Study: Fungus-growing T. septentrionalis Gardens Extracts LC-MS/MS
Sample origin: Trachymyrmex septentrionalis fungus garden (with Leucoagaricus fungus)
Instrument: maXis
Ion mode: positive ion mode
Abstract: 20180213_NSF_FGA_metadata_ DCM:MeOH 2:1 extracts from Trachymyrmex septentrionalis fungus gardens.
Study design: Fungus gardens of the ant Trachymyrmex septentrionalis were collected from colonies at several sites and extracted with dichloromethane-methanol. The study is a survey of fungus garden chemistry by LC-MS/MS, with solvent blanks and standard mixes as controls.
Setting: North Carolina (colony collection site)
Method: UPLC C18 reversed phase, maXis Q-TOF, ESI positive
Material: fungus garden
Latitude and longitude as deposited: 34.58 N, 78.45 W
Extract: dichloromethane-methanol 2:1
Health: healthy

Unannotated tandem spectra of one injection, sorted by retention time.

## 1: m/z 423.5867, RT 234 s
**high (> 40 %)** 133.0872, 177.1098
**mid (10–40 %)** 117.0874, 221.1429, 237.0744, 241.1126, 321.1204, 326.1865, 331.2166, 348.1835, 354.1435, 380.1798, 393.1878, 408.8856

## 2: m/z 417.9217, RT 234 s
**high (> 40 %)** 133.0883
**mid (10–40 %)** 102.0745, 124.0791, 164.0048, 177.1177, 221.1392, 222.1849, 233.0119, 239.1453, 251.1609, 258.1441, 273.1328, 393.1876, 400.1022

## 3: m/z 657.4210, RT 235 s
**high (> 40 %)** 133.0875
**mid (10–40 %)** 124.0783, 177.1153, 199.1233, 265.1703, 622.0235
**low (≤ 10 %)** 115.0749, 130.0472, 178.1122, 190.1157, 222.1430, 338.8942, 461.1418, 634.8331

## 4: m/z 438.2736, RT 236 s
**high (> 40 %)** 124.0801, 133.0881, 177.1145
**mid (10–40 %)** 102.0703, 146.0940, 146.1710, 178.9263, 194.8803, 214.0791, 309.1799, 324.2101, 366.1959, 377.1990, 393.2037

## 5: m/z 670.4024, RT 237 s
**high (> 40 %)** 622.0311
**mid (10–40 %)** 133.0861, 177.1151, 623.0324
**low (≤ 10 %)** 113.0596, 144.0801, 155.0965, 161.1171, 221.1411, 222.1454, 622.1807, 624.0417, 659.8751, 668.3828

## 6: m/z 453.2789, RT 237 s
**high (> 40 %)** 133.0873, 177.1147
**mid (10–40 %)** 124.0807, 139.0387, 144.0776, 146.0843, 178.1695, 221.1417, 305.1548, 349.1856, 393.2085, 411.9810, 424.2009
**low (≤ 10 %)** 419.2227

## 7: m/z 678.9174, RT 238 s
**high (> 40 %)** 133.0877, 177.1144
**mid (10–40 %)** 166.0891, 168.1039, 221.1400
**low (≤ 10 %)** 159.1055, 175.0958, 199.1227, 243.1471, 265.1580, 359.0119, 414.1081, 437.2548, 438.1670

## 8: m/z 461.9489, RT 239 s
**high (> 40 %)** 133.0869, 177.1127
**mid (10–40 %)** 102.0682, 117.0945, 124.0829, 134.0891, 221.1409
**low (≤ 10 %)** 111.0850, 113.0631, 146.0927, 157.0826, 198.0845, 218.1031, 300.1310

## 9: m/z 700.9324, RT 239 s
**high (> 40 %)** 133.0855, 177.1136
**mid (10–40 %)** 221.1422, 353.2171, 644.0177
**low (≤ 10 %)** 131.0733, 146.0928, 155.0995, 173.1068, 199.1295, 239.1524, 265.1653, 309.1916, 441.2721

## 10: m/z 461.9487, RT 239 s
**high (> 40 %)** 133.0864
**mid (10–40 %)** 102.0708, 117.0985, 177.1134, 208.1367, 277.0968
**low (≤ 10 %)** 124.0815, 134.0928, 177.1503, 179.1323, 200.1200, 207.0598, 320.1603, 377.0140

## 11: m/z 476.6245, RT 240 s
**high (> 40 %)** 102.0691, 133.0850, 177.1143
**mid (10–40 %)** 124.0813, 131.0744, 134.0889, 146.0959, 155.1011, 221.1400, 309.1901, 393.2006
**low (≤ 10 %)** 164.1046, 174.0784, 214.9268

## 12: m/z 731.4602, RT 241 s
**high (> 40 %)** 133.0862, 177.1138
**mid (10–40 %)** 117.0886, 134.0903, 144.0751, 166.0973, 188.1016, 199.1272, 221.1347, 222.1485, 232.1276, 725.4331
**low (≤ 10 %)** 175.0960, 353.2179

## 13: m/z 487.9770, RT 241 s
**high (> 40 %)** 133.0853
**mid (10–40 %)** 117.0898, 124.0803, 131.0736, 152.0607, 166.0867, 174.0745, 177.1145, 188.1025, 196.0913, 221.1385, 303.1043, 316.9497, 482.2481

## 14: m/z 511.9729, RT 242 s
**high (> 40 %)** 133.0857, 177.1128
**mid (10–40 %)** 124.0827, 221.1387
**low (≤ 10 %)** 102.0668, 144.0751, 146.0934, 166.0843, 178.1241, 215.1315, 223.1501, 287.1476, 349.1975, 375.2039

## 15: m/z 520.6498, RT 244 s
**high (> 40 %)** 133.0872, 177.1134
**mid (10–40 %)** 102.0682, 124.0877, 134.0916
**low (≤ 10 %)** 111.0740, 118.0974, 130.0490, 142.0997, 178.1172, 199.1258, 210.1097, 221.1302, 243.1175

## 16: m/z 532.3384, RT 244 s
**high (> 40 %)** 133.0872, 177.1135
**mid (10–40 %)** 102.0690, 117.0902, 144.0786, 168.1061, 199.0937, 221.1398, 265.1690
**low (≤ 10 %)** 131.0699, 134.0902, 393.2138, 529.2968, 530.7886

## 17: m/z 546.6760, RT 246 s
**high (> 40 %)** 133.0876
**mid (10–40 %)** 124.0854, 146.0939, 177.1128
**low (≤ 10 %)** 95.0525, 102.0705, 117.0862, 131.0738, 161.1199, 168.1096, 178.1193, 221.1250, 249.1020, 305.1533

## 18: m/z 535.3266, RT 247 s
**high (> 40 %)** 133.0859, 177.1118, 178.1159
**mid (10–40 %)** 102.0614, 115.0784, 134.0871, 142.0927, 159.1070, 169.1162, 265.1365, 327.2133, 343.1814, 346.1253, 444.2018

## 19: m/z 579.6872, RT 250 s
**high (> 40 %)** 124.0817, 133.0877
**mid (10–40 %)** 102.0674, 175.0966, 177.1164, 179.0329, 187.0201, 211.1232, 341.2391, 429.9195, 464.7373, 468.4901, 516.3243
**low (≤ 10 %)** 556.3102

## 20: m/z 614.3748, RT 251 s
**high (> 40 %)** 102.0696, 133.0865, 177.1136
**mid (10–40 %)** 117.0914, 124.0778, 146.0979, 173.1004, 221.1396, 265.1659, 309.1891
**low (≤ 10 %)** 144.0798, 175.0910, 188.1035, 303.1550

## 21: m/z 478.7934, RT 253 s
**high (> 40 %)** 133.0849, 177.1101
**mid (10–40 %)** 95.0534, 101.0651, 124.0859, 131.0615, 146.0925, 168.1086, 168.8694, 174.0747, 178.1006, 221.1273, 240.0951, 476.0070

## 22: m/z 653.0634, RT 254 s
**high (> 40 %)** 102.0676, 133.0858, 177.1101
**mid (10–40 %)** 124.0817, 131.0738, 134.0883, 159.0992, 164.1135, 175.1024, 221.1388, 265.1547, 283.1895
**low (≤ 10 %)** 146.0896, 449.7388

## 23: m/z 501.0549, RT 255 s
**high (> 40 %)** 133.0886, 177.1131
**mid (10–40 %)** 102.0659, 122.0662, 131.0743, 134.0870, 160.0494, 175.0984, 188.1070, 221.1309, 262.1291, 371.2495, 425.2437, 498.5135

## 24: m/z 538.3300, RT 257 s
**high (> 40 %)** 133.0870, 177.1140
**mid (10–40 %)** 102.0698, 117.0900, 124.0804, 168.1062, 188.1040, 221.1385, 437.2318
**low (≤ 10 %)** 155.0972, 265.1694, 283.1777, 513.2617, 525.2900

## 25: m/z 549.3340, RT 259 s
**high (> 40 %)** 133.0862, 221.1418
**mid (10–40 %)** 102.0691, 177.1148, 239.1646
**low (≤ 10 %)** 116.0840, 124.0870, 133.0631, 133.1768, 203.0802, 284.1425, 329.1610, 361.7017, 547.3411

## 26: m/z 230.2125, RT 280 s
**high (> 40 %)** 184.2033, 185.2101
**mid (10–40 %)** 101.0606, 102.0914, 111.0457, 112.0448, 192.9919
**low (≤ 10 %)** 218.9876

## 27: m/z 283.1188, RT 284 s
**high (> 40 %)** 119.0512
**mid (10–40 %)** 208.1426, 236.2056
**low (≤ 10 %)** 97.0719, 135.0793, 146.0635, 149.1191, 152.1595, 167.9933, 179.9946, 194.1418, 195.1341, 236.0306, 264.2038

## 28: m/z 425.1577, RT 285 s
**high (> 40 %)** 425.1540
**mid (10–40 %)** 97.0820, 115.0882, 191.0460, 198.9471, 405.2690
**low (≤ 10 %)** 113.0728, 144.9758, 183.1142, 185.0121, 256.1763, 270.1235, 293.0704, 371.2501

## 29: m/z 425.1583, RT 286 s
**high (> 40 %)** 425.1553
**mid (10–40 %)** 116.0760, 117.0714, 133.0907, 141.0715, 159.0634, 174.0889, 186.0437, 194.0205, 198.9236, 201.0423, 234.0683, 406.2346, 406.2893

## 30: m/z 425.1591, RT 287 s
**high (> 40 %)** 425.1544
**mid (10–40 %)** 141.0677, 163.1304, 174.0571, 183.0575, 195.0598, 195.0854, 198.0676, 199.0723, 266.1728, 293.1776, 346.2542, 388.2519, 405.2717

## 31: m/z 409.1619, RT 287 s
**high (> 40 %)** 409.1655
**mid (10–40 %)** 100.0978, 119.0832, 123.1190, 136.0683, 149.0993, 225.1994, 263.0859, 264.0863, 319.1637, 334.2374, 347.2289
**low (≤ 10 %)** 237.0390, 292.1477

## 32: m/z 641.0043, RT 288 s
**high (> 40 %)** 133.0882, 188.1100, 602.0309
**mid (10–40 %)** 116.0739, 175.1029, 177.1117, 191.0787, 194.0921, 204.0748, 359.3098, 402.2065, 582.0187, 617.3369, 628.7001

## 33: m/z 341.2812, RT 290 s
**high (> 40 %)** 240.2356
**mid (10–40 %)** 107.0828, 151.0882, 174.1246, 181.0967, 182.1568, 214.9182, 229.1175, 318.2191, 325.2643
**low (≤ 10 %)** 181.1374, 219.0683, 269.1880, 313.8744

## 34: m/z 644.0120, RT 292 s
**high (> 40 %)** 184.2094, 244.2270, 602.0280
**mid (10–40 %)** 133.0857, 177.1134, 185.2056, 228.1537, 229.1246, 233.8011, 245.2315, 310.2438, 349.1743, 377.2191, 622.0255

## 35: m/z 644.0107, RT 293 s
**high (> 40 %)** 184.2054, 644.0095
**mid (10–40 %)** 106.9935, 110.0717, 133.0875, 147.1002, 177.1105, 244.2267, 270.1430, 516.0739, 582.0235, 602.0179, 603.0221, 639.9706

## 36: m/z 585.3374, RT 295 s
**high (> 40 %)** 216.1253
**mid (10–40 %)** 198.2229, 371.2233, 585.3360
**low (≤ 10 %)** 123.1194, 131.0842, 147.1166, 159.0627, 202.1100, 243.1338, 261.0293, 324.2157, 354.1330, 558.0294

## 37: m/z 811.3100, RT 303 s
**high (> 40 %)** 409.1635, 425.1428
**mid (10–40 %)** 110.0621, 116.0718, 341.2227, 410.1657, 422.2555, 423.2624, 426.1376, 427.1472, 483.0260, 622.0504, 680.9279, 811.3143

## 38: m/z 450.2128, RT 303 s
**high (> 40 %)** 188.1438, 390.1815, 450.2180
**mid (10–40 %)** 105.0656, 106.0790, 110.0772, 135.0759, 152.1077, 163.0645, 251.1305, 319.7200, 330.1655, 331.1764, 391.1879

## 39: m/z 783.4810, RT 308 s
**high (> 40 %)** 264.1982, 333.2144, 402.2397, 420.2507, 783.4776
**mid (10–40 %)** 163.1519, 231.1770, 265.2021, 328.2228, 351.2277, 392.2550, 433.2704, 519.3241, 603.3370

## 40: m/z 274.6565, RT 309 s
**high (> 40 %)** 106.0647
**mid (10–40 %)** 107.0710, 125.1034, 132.0464, 197.0945, 199.1177, 212.8622, 225.1067, 226.1024, 228.0619, 232.0781, 235.1401, 255.2406, 266.8977

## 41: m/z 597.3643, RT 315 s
**high (> 40 %)** 336.2716, 337.2673, 391.2768, 492.3167
**mid (10–40 %)** 129.0652, 144.0827, 258.1016, 334.2561, 363.2900, 392.2788, 464.3324, 465.3299, 479.2847, 493.3250

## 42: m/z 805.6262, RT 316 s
**high (> 40 %)** 403.3182
**mid (10–40 %)** 115.0871, 116.0728, 367.2960, 385.3083, 386.3010, 387.3046, 404.3130
**low (≤ 10 %)** 177.1181, 349.2888, 351.2933, 388.3297, 417.3177, 431.2949

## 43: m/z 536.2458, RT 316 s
**high (> 40 %)** 214.1642, 296.1725, 416.2093, 476.2349
**mid (10–40 %)** 144.0848, 187.1557, 215.1659, 223.1033, 229.0522, 232.1750, 237.2142, 285.0187, 369.0901, 477.2459

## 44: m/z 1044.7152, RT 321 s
**high (> 40 %)** 387.3191
**mid (10–40 %)** 115.0872, 369.3109, 388.3236
**low (≤ 10 %)** 116.0915, 351.2991, 352.3001, 370.3135, 389.3249

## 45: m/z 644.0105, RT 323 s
**high (> 40 %)** 238.1813
**mid (10–40 %)** 113.0589, 115.0854, 128.0668, 187.1038, 231.1707, 239.1057, 333.6646, 349.2751, 377.2135, 394.2336, 602.0245, 622.0287, 641.3057

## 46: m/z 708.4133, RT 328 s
**high (> 40 %)** 708.4130
**mid (10–40 %)** 595.3297
**low (≤ 10 %)** 211.1502, 271.1622, 324.1396, 338.6527, 339.1398, 340.1858, 450.2409, 496.2556, 549.3245, 577.3333, 596.3403, 690.4055

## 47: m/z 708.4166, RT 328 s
**high (> 40 %)** 708.4138
**mid (10–40 %)** 595.3287
**low (≤ 10 %)** 191.1108, 338.6576, 446.2216, 496.2431, 528.2255, 551.3682, 577.3184, 593.3110, 596.3382, 597.3183, 664.3845, 690.4177

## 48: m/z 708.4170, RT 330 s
**high (> 40 %)** 708.4135
**mid (10–40 %)** 595.3290
**low (≤ 10 %)** 143.0859, 271.1593, 351.1038, 413.3355, 444.5193, 450.2497, 549.3253, 593.3434, 596.3315, 622.0207, 706.3887, 706.4567

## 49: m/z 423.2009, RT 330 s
**high (> 40 %)** 423.1971
**low (≤ 10 %)** 181.0997, 212.9559, 223.9212, 279.1268, 287.0930, 295.1023, 295.1971, 297.1931, 305.2176, 313.1831, 368.1737, 375.1806, 383.1714

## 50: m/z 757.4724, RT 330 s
**high (> 40 %)** 238.1816, 256.1301, 325.2084, 387.2298, 394.2308, 405.2343, 493.3046, 511.3112, 642.4081
**mid (10–40 %)** 115.0880, 231.1716, 318.2036, 412.2534, 624.3945

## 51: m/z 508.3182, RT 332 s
**high (> 40 %)** 348.2697
**mid (10–40 %)** 349.2696, 491.2885
**low (≤ 10 %)** 107.0909, 266.2051, 333.2458, 348.2043, 350.2729, 360.2733, 374.2445, 375.2933, 377.2992, 386.2435, 403.2853

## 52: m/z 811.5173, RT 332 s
**high (> 40 %)** 292.2293, 448.2784, 811.5090
**mid (10–40 %)** 187.1128, 229.1569, 256.1315, 328.2303, 361.2544, 395.3238, 430.2655, 433.2638, 466.2877, 502.2983, 547.3591

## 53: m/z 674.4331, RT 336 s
**high (> 40 %)** 159.1163, 187.1044, 231.1749, 256.1273, 264.2003, 266.2061, 270.2095, 321.2193, 339.2267, 353.6875, 408.2494, 426.2618, 525.3331
**mid (10–40 %)** 242.2103

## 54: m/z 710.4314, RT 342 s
**high (> 40 %)** 710.4347
**mid (10–40 %)** 597.3540
**low (≤ 10 %)** 284.2252, 498.2909, 553.3298, 597.2887, 598.3499, 606.3278, 667.4113, 682.3757, 692.4357, 707.3997, 708.3299, 708.4169

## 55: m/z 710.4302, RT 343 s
**high (> 40 %)** 710.4350
**mid (10–40 %)** 597.3486
**low (≤ 10 %)** 330.6508, 498.2784, 551.3484, 598.3445, 599.3436, 648.2990, 652.3694, 666.4094, 692.4308, 707.4002, 708.3171, 708.4120

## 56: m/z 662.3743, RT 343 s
**high (> 40 %)** 662.3687
**mid (10–40 %)** 563.3043
**low (≤ 10 %)** 157.1007, 313.3555, 339.1787, 432.2033, 452.2453, 464.2478, 517.2941, 549.2944, 551.3136, 601.2234, 618.3463, 622.0394

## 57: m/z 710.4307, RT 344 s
**high (> 40 %)** 710.4290
**mid (10–40 %)** 290.2174, 597.3398, 598.3625, 708.3159, 708.4252
**low (≤ 10 %)** 159.1156, 175.0713, 231.1665, 256.1300, 308.2244, 648.3050, 692.4227, 707.3989

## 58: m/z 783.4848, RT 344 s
**high (> 40 %)** 187.1079, 231.1743, 256.1321, 264.1958, 318.2003, 351.2261, 402.2393, 405.2367, 420.2483, 438.2536, 519.3139, 537.3242, 668.4224, 783.4822

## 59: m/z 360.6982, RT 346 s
**high (> 40 %)** 159.0933, 188.0738, 360.6953
**mid (10–40 %)** 146.0651, 163.0669, 189.0733, 205.1015, 208.1024, 259.2025, 288.0806, 319.1594, 335.1444, 338.2002, 339.6734

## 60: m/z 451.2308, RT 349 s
**high (> 40 %)** 308.2958, 451.2307
**mid (10–40 %)** 309.3015, 353.2498
**low (≤ 10 %)** 100.1080, 119.9523, 191.1491, 203.1485, 204.1422, 239.1056, 310.3181, 350.1778, 354.2500, 360.6931

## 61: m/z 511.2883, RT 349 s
**high (> 40 %)** 511.2853
**low (≤ 10 %)** 168.0776, 171.0165, 219.0777, 222.1285, 251.1701, 277.2523, 280.1546, 292.1487, 346.6813, 351.1908, 360.6835, 370.1296, 483.2864

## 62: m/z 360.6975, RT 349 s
**high (> 40 %)** 360.6974
**mid (10–40 %)** 213.0569, 215.0296, 266.1456, 281.1594, 305.6674, 333.1876, 351.1992, 351.6659, 351.6853, 352.1998
**low (≤ 10 %)** 137.0973, 190.0839, 231.1095

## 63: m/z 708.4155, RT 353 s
**high (> 40 %)** 708.4154
**mid (10–40 %)** 256.1313, 286.1820, 355.2006, 439.1776, 442.2373, 460.2460, 552.2661, 553.2808, 595.3218, 599.3145
**low (≤ 10 %)** 287.1787, 496.2713, 705.4517

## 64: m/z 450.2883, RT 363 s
**high (> 40 %)** 326.2692
**mid (10–40 %)** 109.1021, 239.2410, 252.2665, 280.2632, 327.2696
**low (≤ 10 %)** 110.1039, 135.0545, 182.1931, 253.2739, 281.2695, 308.2505, 328.2742, 348.0213

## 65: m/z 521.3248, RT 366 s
**high (> 40 %)** 159.0794, 308.2554
**mid (10–40 %)** 113.0686, 160.0824, 173.0658, 180.0191, 239.2369, 280.2564, 309.2632, 371.6784, 397.3012
**low (≤ 10 %)** 132.0639, 140.0820, 184.0746

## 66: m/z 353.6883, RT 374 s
**high (> 40 %)** 114.0928, 179.1075, 201.0773, 210.0685, 242.1024, 244.1403, 259.1388, 297.1438, 300.6703, 337.1915, 338.6758, 349.1734
**mid (10–40 %)** 171.0824, 236.1410

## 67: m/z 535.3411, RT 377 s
**high (> 40 %)** 171.0799, 179.0395, 256.2662
**mid (10–40 %)** 133.0351, 160.0452, 204.0387, 239.2370, 257.2699, 268.1738, 324.2278, 352.2299, 451.3293, 533.4451
**low (≤ 10 %)** 120.0651

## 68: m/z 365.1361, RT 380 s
**high (> 40 %)** 365.1323
**mid (10–40 %)** 350.3465
**low (≤ 10 %)** 105.0308, 148.0827, 149.1355, 156.0935, 158.0524, 198.0140, 243.1015, 245.1204, 270.0814, 285.2957, 303.2323, 351.3341

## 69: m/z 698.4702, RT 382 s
**high (> 40 %)** 294.2406
**mid (10–40 %)** 159.1119, 187.1079, 231.1691, 256.1282, 295.2449, 363.2607, 432.2838, 450.2960
**low (≤ 10 %)** 153.0646, 211.2054, 364.2658, 381.2718, 405.2364

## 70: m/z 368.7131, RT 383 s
**high (> 40 %)** 368.7127
**mid (10–40 %)** 115.0926, 167.0582, 238.7956, 261.0803, 264.1459, 296.6849, 307.2892, 312.1813, 336.7166, 349.2147, 351.3369, 359.7086, 360.2083

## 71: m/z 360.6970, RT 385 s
**high (> 40 %)** 245.1222, 251.1546, 261.0737, 265.0826, 266.1525, 277.0019, 294.6798, 303.6689, 305.1447, 309.1413, 313.6807, 322.1808, 342.6963, 351.1956

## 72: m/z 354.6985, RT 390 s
**high (> 40 %)** 354.6947
**mid (10–40 %)** 97.1009, 133.1138, 163.1462, 206.0789, 216.1039, 253.0657, 260.1331, 278.2935, 326.2493, 336.2891, 336.3250, 340.1972, 345.6816

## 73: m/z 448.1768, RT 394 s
**high (> 40 %)** 404.1852
**mid (10–40 %)** 105.0682, 405.1995, 406.1912
**low (≤ 10 %)** 95.0933, 112.1157, 155.0176, 171.0650, 221.1417, 232.0281, 235.1223, 237.2050, 446.3029, 448.1823

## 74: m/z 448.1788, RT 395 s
**high (> 40 %)** 404.1849, 448.1724
**mid (10–40 %)** 180.0788, 232.0432, 405.1862, 406.1803
**low (≤ 10 %)** 147.1131, 157.0792, 165.0845, 169.0430, 177.1297, 211.0559, 372.6595, 438.0503

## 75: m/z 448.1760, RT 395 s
**high (> 40 %)** 404.1880, 448.1752
**mid (10–40 %)** 405.1946
**low (≤ 10 %)** 105.0725, 155.0159, 177.1038, 179.0120, 180.0717, 208.1418, 210.0668, 228.0040, 253.1889, 305.1835, 406.1936

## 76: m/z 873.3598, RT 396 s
**high (> 40 %)** 448.1755
**mid (10–40 %)** 404.1868, 449.1794
**low (≤ 10 %)** 405.1855, 450.1783

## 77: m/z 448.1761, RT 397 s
**high (> 40 %)** 404.1869, 448.1747
**mid (10–40 %)** 405.1916
**low (≤ 10 %)** 105.0754, 122.1058, 157.0092, 163.0229, 179.0118, 180.0206, 232.0463, 274.1371, 313.1740, 349.1990, 368.3336

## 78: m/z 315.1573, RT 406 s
**high (> 40 %)** 296.3279
**mid (10–40 %)** 135.1199, 136.1161, 162.1029, 171.1075, 227.1773, 234.0989, 245.0473, 245.0821, 268.2599, 272.0313, 296.2887, 297.3480, 298.3447

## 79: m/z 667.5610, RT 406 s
**high (> 40 %)** 115.0849, 256.1268, 266.2108, 367.2964, 385.3049, 622.0260, 667.5608
**mid (10–40 %)** 231.1711, 335.2273, 349.2814, 368.2712, 386.2950, 403.3174, 440.2681

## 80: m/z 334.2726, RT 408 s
**high (> 40 %)** 334.2711
**mid (10–40 %)** 167.9969, 171.0553
**low (≤ 10 %)** 125.0909, 150.0757, 170.1143, 189.1215, 241.1644, 241.1973, 256.2143, 279.0500, 286.1948, 289.1797, 318.2192

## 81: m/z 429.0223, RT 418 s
**high (> 40 %)** 167.9954, 262.0359
**mid (10–40 %)** 105.0729, 234.0453, 263.0146
**low (≤ 10 %)** 161.0892, 168.9983, 169.9839, 185.0965, 193.9640, 197.0845, 264.0291, 311.2699, 330.2397

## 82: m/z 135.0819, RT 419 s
**high (> 40 %)** 107.0516
**mid (10–40 %)** 108.0583, 135.0829
**low (≤ 10 %)** 105.0692, 120.0536

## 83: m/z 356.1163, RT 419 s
**high (> 40 %)** 110.1099, 135.1148, 145.0816, 156.0960, 168.0005, 173.1298, 189.1127, 206.0628, 219.1940, 231.0278, 254.1649, 272.9882, 300.0727, 354.3167

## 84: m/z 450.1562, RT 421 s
**high (> 40 %)** 135.0814
**mid (10–40 %)** 107.0480, 136.0824
**low (≤ 10 %)** 103.0053, 108.0487, 119.0455, 121.0308, 167.9973, 177.1155, 259.9978, 260.0302, 317.1086, 394.1089, 396.1067

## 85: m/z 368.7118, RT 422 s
**high (> 40 %)** 366.2449, 368.7155
**mid (10–40 %)** 114.0593, 116.1038, 162.0389, 240.1350, 241.1547, 279.1500, 324.1625, 324.3336, 338.1491, 339.1742, 349.2470, 353.7064

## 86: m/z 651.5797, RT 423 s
**high (> 40 %)** 115.0881, 326.3117, 369.3132
**mid (10–40 %)** 116.0732, 159.0673, 237.2283, 309.2899, 326.2689, 327.3094, 333.3011, 351.3060, 352.2299, 352.2913, 397.3495

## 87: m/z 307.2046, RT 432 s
**high (> 40 %)** 147.1151, 149.1324, 161.0909, 162.1327, 177.1643, 203.1485, 222.0785, 231.1756, 259.2030, 259.2543, 307.2064
**mid (10–40 %)** 150.1343, 167.9961, 287.2356

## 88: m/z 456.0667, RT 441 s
**high (> 40 %)** 207.0030, 289.0772
**mid (10–40 %)** 122.0953, 148.0190, 179.9938, 180.9974, 182.0068, 191.9900, 208.0059, 255.0911, 272.0515, 290.0860
**low (≤ 10 %)** 154.0674, 209.0083

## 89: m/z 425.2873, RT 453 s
**high (> 40 %)** 425.2863
**mid (10–40 %)** 382.3079
**low (≤ 10 %)** 97.0795, 105.0697, 143.0786, 223.1109, 242.2470, 251.1463, 265.1897, 300.2232, 329.8992, 343.1925, 345.0838, 383.3122

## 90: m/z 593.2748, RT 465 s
**high (> 40 %)** 533.2524, 593.2731
**mid (10–40 %)** 534.2593
**low (≤ 10 %)** 133.0869, 294.1346, 460.2339, 461.2202, 505.2156, 531.3433, 533.1761, 535.2648, 564.2222, 565.2808, 591.3491

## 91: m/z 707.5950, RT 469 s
**high (> 40 %)** 115.0885, 411.3220
**mid (10–40 %)** 133.0991, 159.0838, 173.0981, 375.3130, 376.2873, 393.3225, 394.3038, 429.3304, 579.3544, 704.4694, 704.5607, 705.5259
